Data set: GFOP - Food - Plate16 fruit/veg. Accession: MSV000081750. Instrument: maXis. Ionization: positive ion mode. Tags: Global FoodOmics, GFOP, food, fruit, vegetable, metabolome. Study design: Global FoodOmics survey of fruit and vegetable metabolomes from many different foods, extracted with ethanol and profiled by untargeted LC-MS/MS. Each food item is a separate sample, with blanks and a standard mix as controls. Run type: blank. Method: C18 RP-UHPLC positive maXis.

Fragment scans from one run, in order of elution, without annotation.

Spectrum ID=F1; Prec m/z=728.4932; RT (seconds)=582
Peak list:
728.495: 100
604.535: 5
603.535: 11
599.506: 5
447.293: 6
389.248: 5
203.052: 6
148.997: 8
117.091: 8

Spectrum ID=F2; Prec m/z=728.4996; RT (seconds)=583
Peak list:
728.498: 100
603.534: 7
577.521: 4
284.817: 5
149.002: 4

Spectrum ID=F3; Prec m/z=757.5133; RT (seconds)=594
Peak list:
757.517: 100
621.419: 3
505.338: 4
447.293: 4
186.123: 4
184.071: 4

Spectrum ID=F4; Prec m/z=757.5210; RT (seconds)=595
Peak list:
757.518: 100
621.426: 3
563.376: 5
447.296: 7
389.250: 3
203.049: 3
184.074: 8

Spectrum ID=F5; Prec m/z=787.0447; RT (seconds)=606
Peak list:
787.041: 100
785.527: 7
448.291: 3
447.289: 3
389.255: 5
313.197: 4
190.905: 4
186.127: 4
184.071: 5
175.132: 4

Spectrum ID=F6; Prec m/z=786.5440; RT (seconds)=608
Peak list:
786.540: 100
679.452: 4
621.417: 4
505.332: 4
447.281: 4
389.255: 4
331.208: 3
284.816: 3
184.073: 8
175.132: 4

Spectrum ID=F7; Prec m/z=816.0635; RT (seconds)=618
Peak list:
816.061: 100
814.549: 9
673.613: 3
621.419: 7
563.375: 3
447.299: 3
337.104: 5
284.823: 3
233.174: 5
186.125: 3

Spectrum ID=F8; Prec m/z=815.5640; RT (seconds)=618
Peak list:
815.560: 100
795.546: 2
679.461: 3
563.380: 3
505.331: 2
447.291: 3
284.814: 3
186.127: 4
175.134: 3
157.107: 3

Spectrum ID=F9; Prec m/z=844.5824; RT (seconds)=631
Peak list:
844.580: 100
737.497: 4
621.421: 3
563.378: 4
389.249: 3
284.816: 3
190.902: 3
186.122: 4
175.133: 3
117.090: 4

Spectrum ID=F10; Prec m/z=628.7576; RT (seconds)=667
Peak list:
628.758: 100
625.395: 5
447.298: 6
175.134: 5

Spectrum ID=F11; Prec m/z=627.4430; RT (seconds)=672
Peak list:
625.036: 15
624.379: 11
624.037: 100
563.375: 15
542.012: 16
477.998: 11
467.309: 21
447.292: 14
389.253: 24
190.900: 17

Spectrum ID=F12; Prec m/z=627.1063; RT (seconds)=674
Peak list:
625.032: 9
624.379: 11
624.038: 100
623.043: 14
542.011: 14
505.331: 14
438.278: 10
409.272: 12
380.244: 14
